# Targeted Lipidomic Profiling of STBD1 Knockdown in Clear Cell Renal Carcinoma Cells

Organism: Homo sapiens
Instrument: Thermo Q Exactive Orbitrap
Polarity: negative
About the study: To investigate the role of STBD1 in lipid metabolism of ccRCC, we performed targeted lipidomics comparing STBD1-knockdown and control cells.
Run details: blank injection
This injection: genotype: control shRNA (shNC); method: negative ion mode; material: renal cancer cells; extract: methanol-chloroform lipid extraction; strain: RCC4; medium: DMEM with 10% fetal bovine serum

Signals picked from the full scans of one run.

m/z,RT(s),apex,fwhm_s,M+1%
1032.539,523,6.5e4,8,63
918.472,523,5.9e4,8,51
588.898,523,5.4e4,8,-
843.538,523,5.2e4,8,-
1100.526,523,4.3e4,8,-
582.880,523,4.1e4,16,-
819.550,523,3.3e4,11,68
374.907,523,3.2e4,29,-
510.881,523,2.9e4,15,-
402.885,523,1.6e4,13,-
900.498,525,1.1e5,7,55
968.485,525,5.7e4,10,-
221.842,525,4.4e4,8,-
578.869,525,2.2e4,10,-
603.533,531,1.0e5,9,-
786.568,533,1.1e5,13,-
882.488,533,9.2e4,17,-
760.550,534,1.1e5,16,-
995.549,537,9.5e4,8,49
1137.541,537,7.0e4,13,-
868.602,539,8.7e4,5,-
841.520,539,7.2e4,5,-
804.537,539,7.2e4,6,-
1063.537,539,6.2e4,10,-
925.550,539,5.1e4,10,-
225.897,539,4.9e4,5,-
734.511,541,1.1e5,8,58
256.955,541,1.0e5,123,-
991.536,541,8.6e4,10,53
588.477,541,6.8e4,5,-
381.280,541,6.0e4,8,-
229.874,541,5.7e4,31,-
249.149,541,4.2e4,8,-
922.579,541,4.1e4,13,-
870.548,541,3.0e4,10,-
271.191,541,2.8e4,8,-
836.545,541,2.3e4,8,-
884.564,542,9.2e4,13,45
801.566,542,5.8e4,14,-
952.550,542,4.1e4,10,-
520.910,542,4.0e4,26,-
1138.545,542,4.0e4,6,-
582.511,542,3.2e4,8,-
900.499,544,1.1e5,8,53
875.566,544,1.0e5,8,60
968.484,544,5.4e4,8,-
822.482,544,3.3e4,6,-
362.941,544,2.7e4,8,-
241.181,544,2.6e4,24,-
312.205,544,2.5e4,23,-
306.919,545,4.5e4,24,-
514.893,545,3.0e4,23,-
387.239,545,2.9e4,18,-
646.482,545,2.8e4,6,-
1020.538,545,2.8e4,8,-
880.568,547,6.9e4,10,66
491.360,547,4.1e4,28,-
826.563,547,3.4e4,13,-
830.553,549,8.7e4,19,32
767.510,549,7.8e4,6,-
219.845,549,6.6e4,28,-
981.503,549,5.9e4,10,-
949.552,549,4.3e4,16,-
1049.490,549,4.0e4,10,-
265.851,549,2.5e4,21,-
344.135,549,2.3e4,18,-
747.566,549,2.3e4,16,-
702.508,550,1.1e5,10,42
1061.509,550,6.0e4,6,-
265.148,550,5.6e4,24,-
948.548,550,4.3e4,13,-
1057.499,550,4.0e4,8,-
1203.502,550,3.7e4,10,-
763.599,550,3.6e4,8,-
248.986,550,3.4e4,28,-
905.484,550,3.1e4,8,-
299.002,550,3.0e4,23,-
315.254,550,2.8e4,28,-
225.113,550,2.7e4,23,-
211.097,550,2.4e4,23,-
439.889,550,2.3e4,23,-
836.499,550,2.2e4,8,-
255.160,550,2.1e4,24,-
299.187,550,1.4e4,16,-
921.524,552,9.8e4,8,64
1135.516,552,8.7e4,8,61
989.511,552,7.3e4,12,-
242.176,552,7.1e4,34,-
740.486,552,6.4e4,8,49
993.527,552,5.5e4,10,-
906.584,552,4.6e4,11,54
257.176,552,4.6e4,68,-
920.459,552,4.5e4,10,-
367.264,552,4.0e4,28,-
898.540,552,3.7e4,18,-
1016.533,552,3.6e4,10,-
862.559,552,3.6e4,12,-
243.196,552,3.1e4,12,-
850.455,552,3.0e4,6,-
204.940,552,3.0e4,29,-
377.273,552,2.9e4,21,-
1030.468,552,2.7e4,8,-
974.570,552,2.5e4,8,-
964.550,552,2.4e4,13,-
1015.519,552,1.9e4,11,-
780.472,554,9.2e4,10,46
752.522,554,7.7e4,7,-
994.462,554,7.7e4,8,-
852.471,554,4.7e4,8,-
916.446,554,4.1e4,6,-
946.579,554,3.9e4,11,-
1129.502,554,3.5e4,16,-
1062.451,554,3.4e4,8,81
473.306,554,2.5e4,23,-
228.160,554,2.3e4,23,-
255.196,554,2.3e4,26,-
295.228,554,2.3e4,21,-
822.440,554,2.0e4,8,-
230.049,554,1.9e4,13,-
966.530,554,1.8e4,14,-
842.591,555,7.3e4,18,-
807.491,555,7.0e4,10,-
848.458,555,6.6e4,8,-
261.134,555,5.2e4,63,-
227.128,555,4.3e4,57,-
808.479,555,3.4e4,11,-
1459.802,555,3.4e4,10,-
835.530,555,3.4e4,10,-
946.474,555,3.2e4,7,-
421.227,555,2.6e4,10,-
279.857,555,2.5e4,21,-
203.060,555,2.3e4,24,-
702.543,555,2.0e4,18,-
227.092,555,1.8e4,11,-
367.907,555,1.7e4,21,-
806.487,557,7.9e4,10,-
1020.480,557,5.6e4,6,56
796.512,557,5.4e4,8,38
874.474,557,5.0e4,8,68
1088.466,557,3.9e4,6,-
913.582,557,3.7e4,6,-
943.465,557,2.0e4,6,-
238.931,558,2.9e4,13,-
374.907,558,2.7e4,23,-
231.871,558,2.0e4,23,-
843.589,560,8.9e4,11,-
384.936,560,8.4e4,24,-
452.923,560,7.4e4,26,-
1025.557,560,6.0e4,11,-
948.594,560,5.9e4,8,-
378.918,560,5.6e4,28,-
842.532,560,5.3e4,7,-
442.894,560,4.5e4,18,-
221.842,560,4.4e4,24,-
446.906,560,4.3e4,11,-
910.520,560,3.4e4,8,-
582.881,560,2.8e4,21,-
588.898,560,2.8e4,8,-
362.941,560,2.3e4,6,-
217.865,560,2.0e4,8,-
656.885,560,1.7e4,16,-
836.518,562,8.2e4,6,-
1050.509,562,6.4e4,6,-
972.493,562,3.8e4,6,-
310.931,562,3.8e4,20,-
230.956,562,3.1e4,7,-
768.532,563,9.5e4,8,55
674.512,563,7.9e4,8,-
718.539,563,6.4e4,10,-
908.516,563,2.5e4,6,-
207.836,563,2.0e4,16,-
1076.525,565,1.0e5,24,-
928.491,565,4.2e4,5,-
326.221,565,2.5e4,26,-
818.530,566,8.8e4,11,-
864.533,566,8.2e4,18,48
1538.137,566,7.9e4,8,-
1570.101,566,7.7e4,11,81
1002.521,566,7.1e4,15,83
1010.549,566,6.4e4,11,-
766.502,566,5.7e4,18,-
229.144,566,5.6e4,19,-
1070.509,566,5.1e4,13,-
954.506,566,3.3e4,8,-
868.486,566,3.2e4,8,-
1700.128,568,7.3e4,10,130
919.557,568,6.6e4,15,-
918.555,568,5.0e4,19,-
201.149,568,4.4e4,18,-
249.147,568,4.2e4,6,-
201.076,568,3.9e4,18,-
846.507,568,3.7e4,18,-
201.113,570,8.2e4,62,-
829.541,570,5.7e4,10,-
411.384,570,4.0e4,11,-
616.431,571,9.4e4,6,-
243.160,571,6.2e4,37,-
780.721,571,5.0e4,8,-
872.498,571,4.8e4,18,-
823.566,571,4.8e4,19,-
986.542,571,4.6e4,16,-
311.223,571,4.0e4,15,-
696.488,573,1.2e5,6,-
1658.158,573,1.1e5,8,89
671.399,573,9.6e4,6,-
618.429,573,8.5e4,6,-
622.525,573,7.0e4,6,-
626.536,573,6.6e4,6,-
779.764,573,4.3e4,10,-
863.535,575,7.3e4,19,-
960.549,575,6.3e4,16,-
1616.186,575,6.2e4,10,-
890.549,575,6.2e4,16,44
843.537,575,5.8e4,16,-
1028.537,575,5.4e4,11,66
238.891,575,5.0e4,16,-
239.129,575,3.2e4,11,-
956.537,576,9.6e4,18,-
239.903,576,8.3e4,29,-
803.620,576,4.1e4,6,-
782.638,576,3.6e4,11,-
244.658,576,3.6e4,8,-
253.405,576,3.4e4,10,-
858.942,576,2.9e4,6,-
884.504,578,1.0e5,10,47
215.128,578,9.4e4,39,-
700.528,578,8.9e4,10,-
815.565,578,6.1e4,31,51
958.537,578,4.3e4,15,-
907.625,578,3.7e4,5,-
617.583,579,1.1e5,7,-
1102.541,579,9.4e4,13,57
361.163,579,6.9e4,42,-
847.584,579,5.7e4,13,-
998.509,579,5.7e4,24,-
1036.563,579,3.5e4,11,-
1096.523,579,3.3e4,10,-
1026.527,579,2.9e4,6,-
1024.525,581,4.6e4,11,-
306.938,581,4.3e4,8,-
1170.529,581,3.7e4,10,-
1144.513,581,3.5e4,11,-
945.570,581,3.3e4,10,-
1092.509,581,3.2e4,10,91
374.907,581,2.6e4,8,-
801.565,581,2.5e4,10,-
1138.498,581,1.7e4,8,-
789.585,583,8.3e4,8,-
776.582,583,7.9e4,11,-
221.154,583,7.7e4,41,-
889.549,583,4.2e4,10,-
754.539,583,4.1e4,8,-
575.538,583,2.5e4,6,-
928.490,583,2.5e4,6,-
344.136,583,2.3e4,54,-
207.139,583,1.9e4,10,-
860.504,584,5.3e4,10,-
793.582,584,5.1e4,8,-
865.636,584,2.8e4,7,-
231.917,584,1.7e4,8,-
368.268,584,1.5e4,26,-
206.942,584,1.4e4,13,-
774.483,586,1.1e5,8,37
988.474,586,8.4e4,8,-
842.468,586,5.2e4,15,46
1502.118,586,4.2e4,15,79
846.481,586,3.7e4,11,-
982.457,586,3.6e4,11,-
849.585,586,2.7e4,10,-
802.597,586,2.4e4,29,-
471.333,586,2.0e4,36,-
309.171,586,1.5e4,16,-
283.228,586,1.4e4,21,-
914.471,588,4.1e4,10,-
845.601,588,2.3e4,10,-
911.462,588,1.9e4,6,-
270.216,588,1.8e4,65,-
265.851,588,1.5e4,10,-
970.502,589,9.0e4,8,48
762.539,589,7.8e4,10,-
824.500,589,7.4e4,7,57
892.485,589,5.0e4,8,-
229.108,589,2.2e4,63,-
327.218,589,2.2e4,54,-
225.149,589,1.9e4,44,-
796.599,589,1.8e4,18,-
457.317,589,1.7e4,33,-
257.212,589,1.6e4,18,-
255.196,589,1.5e4,8,-
827.519,591,1.1e5,10,40
872.498,591,1.0e5,10,58
1486.085,591,8.2e4,8,86
940.485,591,7.7e4,13,77
1508.068,591,7.5e4,8,67
936.474,591,7.0e4,15,61
1008.472,591,6.5e4,11,48
741.539,591,5.8e4,5,-
1004.460,591,5.4e4,16,49
712.529,591,5.1e4,8,-
1001.455,591,4.5e4,13,40
1576.053,591,4.5e4,6,-
964.487,591,3.9e4,6,-
851.517,591,3.8e4,6,-
894.487,591,3.5e4,6,-
255.822,591,2.5e4,55,-
229.181,591,1.6e4,13,-
489.278,591,1.6e4,11,-
271.155,591,1.2e4,16,-
928.531,593,6.8e4,8,-
895.502,593,5.1e4,11,91
248.780,593,3.8e4,6,-
924.506,593,3.7e4,6,74
249.169,593,3.3e4,6,-
243.196,593,2.6e4,33,-
1144.447,593,2.6e4,13,-
962.476,593,2.2e4,15,92
269.176,593,2.1e4,20,-
213.015,593,1.9e4,31,-
890.470,593,1.7e4,13,-
257.139,593,1.5e4,23,-
1329.802,594,1.1e5,7,66
248.986,594,4.5e4,38,-
727.547,594,3.5e4,10,-
491.360,594,3.3e4,20,-
903.597,596,8.9e4,8,55
1082.476,596,7.0e4,16,52
1303.786,596,7.0e4,6,-
387.239,596,2.6e4,155,-
1150.463,596,2.5e4,21,111
241.144,596,2.2e4,101,-
1030.463,596,2.0e4,11,-
443.866,596,1.8e4,23,-
227.165,596,1.3e4,23,-
538.521,598,1.1e5,8,-
623.537,598,1.1e5,8,-
695.504,598,1.0e5,6,66
598.517,598,1.0e5,6,-
673.414,598,6.9e4,7,-
510.882,598,4.1e4,41,-
1072.446,598,2.7e4,13,-
688.528,598,2.3e4,7,-
341.270,598,2.2e4,70,-
1103.545,598,2.0e4,11,-
226.966,598,1.7e4,23,-
786.527,598,1.4e4,15,-
864.612,599,1.1e5,13,39
819.734,599,6.9e4,7,57
829.763,599,6.6e4,8,53
588.898,599,6.0e4,26,-
943.741,599,5.8e4,10,82
683.443,599,5.5e4,7,-
830.555,599,5.5e4,13,45
846.753,599,2.9e4,8,-
932.600,599,2.7e4,6,-
309.207,599,1.7e4,44,-
254.926,599,1.7e4,37,-
792.580,601,7.5e4,13,52
898.540,601,3.3e4,6,43
803.565,601,3.1e4,16,-
890.714,602,1.1e5,10,77
832.504,602,8.7e4,8,64
924.596,602,7.8e4,11,54
1046.495,602,6.8e4,8,73
900.491,602,5.6e4,8,55
968.478,602,3.7e4,8,66
904.499,602,3.5e4,7,-
972.488,602,3.3e4,8,-
1060.572,602,1.8e4,15,-
844.723,602,1.7e4,8,-
1040.474,602,1.7e4,7,-
1365.975,602,1.6e4,10,-
856.569,604,8.1e4,13,52
1114.480,604,3.9e4,8,44
810.657,604,3.3e4,12,-
812.656,604,3.3e4,10,-
944.538,604,2.4e4,7,-
954.567,606,6.8e4,15,50
792.519,606,4.9e4,11,-
838.597,606,4.7e4,11,43
924.555,606,4.5e4,13,47
1022.554,606,4.1e4,13,-
808.563,606,3.6e4,10,48
992.583,606,3.1e4,29,52
436.877,606,2.5e4,24,-
992.539,606,2.4e4,12,-
860.503,606,2.1e4,7,-
650.869,606,2.0e4,26,-
308.916,606,1.8e4,23,-
328.904,606,1.4e4,16,-
842.595,607,9.7e4,7,58
866.629,607,8.0e4,28,50
912.594,607,6.9e4,13,56
882.623,607,5.9e4,20,56
980.581,607,3.7e4,10,50
493.242,607,2.4e4,86,-
934.617,607,2.2e4,8,-
876.550,607,2.0e4,10,64
296.890,607,1.9e4,16,-
219.087,607,1.5e4,11,-
814.597,609,1.1e5,23,61
